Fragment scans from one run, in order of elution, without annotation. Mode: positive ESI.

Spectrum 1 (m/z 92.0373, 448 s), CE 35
x=52.0190; i=100 / x=65.0267; i=21 / x=67.0921; i=8 / x=70.0912; i=8 / x=86.0478; i=9 / x=92.0375; i=10

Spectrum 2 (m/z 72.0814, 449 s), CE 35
x=55.0550; i=20 / x=57.0581; i=7 / x=72.0815; i=100

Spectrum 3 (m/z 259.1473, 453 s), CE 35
x=57.0706; i=17 / x=108.9868; i=14 / x=119.0857; i=11 / x=138.0987; i=12 / x=189.1636; i=17 / x=212.9760; i=17 / x=213.1636; i=17 / x=215.1597; i=100 / x=215.1725; i=43 / x=217.1585; i=31 / x=231.1739; i=16 / x=236.0804; i=22

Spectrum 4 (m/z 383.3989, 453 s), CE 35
x=79.9864; i=20 / x=80.0207; i=21 / x=92.0966; i=18 / x=112.0879; i=20 / x=144.9273; i=30 / x=174.0471; i=16 / x=176.0654; i=19 / x=179.8818; i=18 / x=193.1337; i=100 / x=219.9729; i=83 / x=313.1772; i=19 / x=338.9935; i=21

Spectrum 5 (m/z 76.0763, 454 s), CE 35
x=58.0659; i=93 / x=59.0737; i=100 / x=76.0764; i=70

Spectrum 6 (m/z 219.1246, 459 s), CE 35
x=62.9855; i=18 / x=95.0496; i=100 / x=112.1533; i=18 / x=141.0004; i=83 / x=144.9275; i=69 / x=164.9859; i=20

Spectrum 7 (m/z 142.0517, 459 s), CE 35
x=67.9067; i=80 / x=80.1062; i=78 / x=96.0528; i=100 / x=118.9915; i=88 / x=122.9045; i=79

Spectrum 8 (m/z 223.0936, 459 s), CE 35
x=112.0509; i=100

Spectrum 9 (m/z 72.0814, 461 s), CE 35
x=55.0550; i=21 / x=56.0502; i=1 / x=57.0581; i=7 / x=72.0814; i=100

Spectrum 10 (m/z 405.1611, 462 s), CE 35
x=53.9348; i=8 / x=103.1194; i=9 / x=112.0508; i=100 / x=211.2569; i=9

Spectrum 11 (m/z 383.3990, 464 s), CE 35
x=56.8921; i=8 / x=91.9743; i=9 / x=174.9272; i=9 / x=193.1339; i=38 / x=215.2661; i=100 / x=217.1747; i=8 / x=306.9367; i=10 / x=313.1754; i=18 / x=337.8184; i=8 / x=365.2061; i=11

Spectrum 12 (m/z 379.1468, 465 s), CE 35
x=67.9136; i=9 / x=128.9538; i=18 / x=152.0567; i=100 / x=158.9835; i=9 / x=218.1229; i=9 / x=218.9612; i=9 / x=252.9964; i=10 / x=303.3209; i=9

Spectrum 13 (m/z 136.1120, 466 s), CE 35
x=121.0888; i=2 / x=136.1121; i=100

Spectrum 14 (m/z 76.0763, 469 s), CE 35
x=58.0659; i=100 / x=59.0737; i=100 / x=76.0764; i=70

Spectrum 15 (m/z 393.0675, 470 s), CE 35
x=75.8999; i=8 / x=127.8387; i=9 / x=128.9536; i=16 / x=130.9525; i=8 / x=214.0725; i=22 / x=232.0835; i=14 / x=274.0184; i=12 / x=290.0563; i=9 / x=301.9757; i=15 / x=302.1633; i=9 / x=334.0313; i=69 / x=352.0425; i=100 / x=388.0502; i=15

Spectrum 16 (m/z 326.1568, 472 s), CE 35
x=59.0612; i=64 / x=128.9536; i=7 / x=152.0567; i=100 / x=222.0500; i=7 / x=268.1039; i=6

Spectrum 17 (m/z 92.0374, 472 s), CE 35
x=52.0190; i=100 / x=56.0170; i=9 / x=65.0267; i=28 / x=92.0375; i=12

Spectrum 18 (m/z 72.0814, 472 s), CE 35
x=53.0394; i=1 / x=55.0550; i=23 / x=56.0502; i=1 / x=57.0581; i=8 / x=72.0815; i=100

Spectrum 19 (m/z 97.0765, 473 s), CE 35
x=70.0658; i=7 / x=79.9520; i=1 / x=80.0139; i=1 / x=97.0765; i=100

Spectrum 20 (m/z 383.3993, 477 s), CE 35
x=87.9882; i=23 / x=91.8817; i=30 / x=123.1255; i=32 / x=128.9535; i=37 / x=189.9910; i=25 / x=193.1336; i=100 / x=196.1591; i=24 / x=234.9638; i=28 / x=238.0093; i=26 / x=273.0744; i=38 / x=316.1783; i=29 / x=364.1919; i=29 / x=371.0658; i=28 / x=379.0813; i=25

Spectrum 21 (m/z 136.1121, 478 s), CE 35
x=121.0888; i=2 / x=136.1121; i=100

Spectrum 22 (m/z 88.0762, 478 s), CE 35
x=70.0658; i=100 / x=71.0498; i=9 / x=71.0692; i=17 / x=88.0762; i=79

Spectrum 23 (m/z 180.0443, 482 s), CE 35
x=53.0524; i=19 / x=56.9655; i=100 / x=58.9503; i=21 / x=105.9017; i=21 / x=116.0021; i=75 / x=127.8600; i=24 / x=128.9240; i=20 / x=134.0125; i=62 / x=152.1070; i=41 / x=154.1160; i=21 / x=163.1229; i=31 / x=174.9849; i=60

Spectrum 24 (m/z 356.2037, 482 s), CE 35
x=72.0815; i=13 / x=89.1079; i=15 / x=145.0471; i=7 / x=152.0567; i=100 / x=226.0596; i=10 / x=268.1043; i=4 / x=312.0961; i=16 / x=332.9937; i=4 / x=351.0061; i=6

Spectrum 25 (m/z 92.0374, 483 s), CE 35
x=52.0190; i=100 / x=65.0266; i=21 / x=66.0220; i=11 / x=68.0747; i=8 / x=76.9035; i=7 / x=81.0576; i=8 / x=92.0373; i=17

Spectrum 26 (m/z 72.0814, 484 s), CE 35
x=55.0550; i=21 / x=56.0502; i=1 / x=57.0581; i=7 / x=72.0814; i=100

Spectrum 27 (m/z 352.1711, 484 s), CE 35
x=59.0612; i=100 / x=84.9119; i=4 / x=153.0419; i=3 / x=196.0203; i=7 / x=205.0290; i=4 / x=216.8019; i=24 / x=243.0190; i=3 / x=254.0111; i=9 / x=295.7603; i=4 / x=301.9778; i=4 / x=308.0213; i=5 / x=329.0543; i=7 / x=335.2945; i=7 / x=338.9330; i=4

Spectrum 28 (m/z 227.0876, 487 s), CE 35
x=54.0016; i=9 / x=62.0870; i=11 / x=92.0640; i=11 / x=119.0192; i=58 / x=121.1007; i=9 / x=128.9538; i=100 / x=137.0297; i=25 / x=142.0351; i=21 / x=145.0347; i=43 / x=154.0610; i=20 / x=163.0453; i=59 / x=166.8663; i=12 / x=181.0557; i=37 / x=186.0283; i=18 / x=186.0613; i=98 / x=199.1160; i=18 / x=204.0720; i=76 / x=210.1855; i=24 / x=214.9278; i=21 / x=222.0376; i=31

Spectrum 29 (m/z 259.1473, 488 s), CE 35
x=74.9650; i=32 / x=127.8856; i=44 / x=133.1012; i=38 / x=148.9735; i=41 / x=173.1326; i=67 / x=177.8753; i=30 / x=189.1648; i=36 / x=193.1337; i=32 / x=203.1792; i=43 / x=212.9768; i=50 / x=217.1591; i=100 / x=229.1302; i=37 / x=231.1740; i=55 / x=235.9920; i=43

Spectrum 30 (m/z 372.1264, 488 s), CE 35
x=61.0733; i=6 / x=71.0696; i=6 / x=71.0861; i=5 / x=77.1100; i=6 / x=145.0472; i=19 / x=163.0064; i=6 / x=192.0364; i=9 / x=208.9951; i=7 / x=210.0473; i=100 / x=215.1583; i=18 / x=215.1711; i=44 / x=228.0576; i=63 / x=233.0630; i=79 / x=246.0475; i=13 / x=251.0741; i=26 / x=256.0792; i=14 / x=268.0531; i=14 / x=269.2664; i=16 / x=273.1975; i=6 / x=278.0725; i=7 / x=308.0843; i=39 / x=322.9891; i=7 / x=326.0937; i=11 / x=328.0739; i=11 / x=331.0675; i=8 / x=348.9726; i=30 / x=349.0787; i=6 / x=349.1104; i=27

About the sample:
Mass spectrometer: Q Exactive
Material: standard mix of compounds in water
Run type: standard
Method: HILIC positive mode DDA
This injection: sample source: Standards; chromatography: HILIC; SeQuant ZIC- pHILIC (150 x 2.1mm,5um)
Project: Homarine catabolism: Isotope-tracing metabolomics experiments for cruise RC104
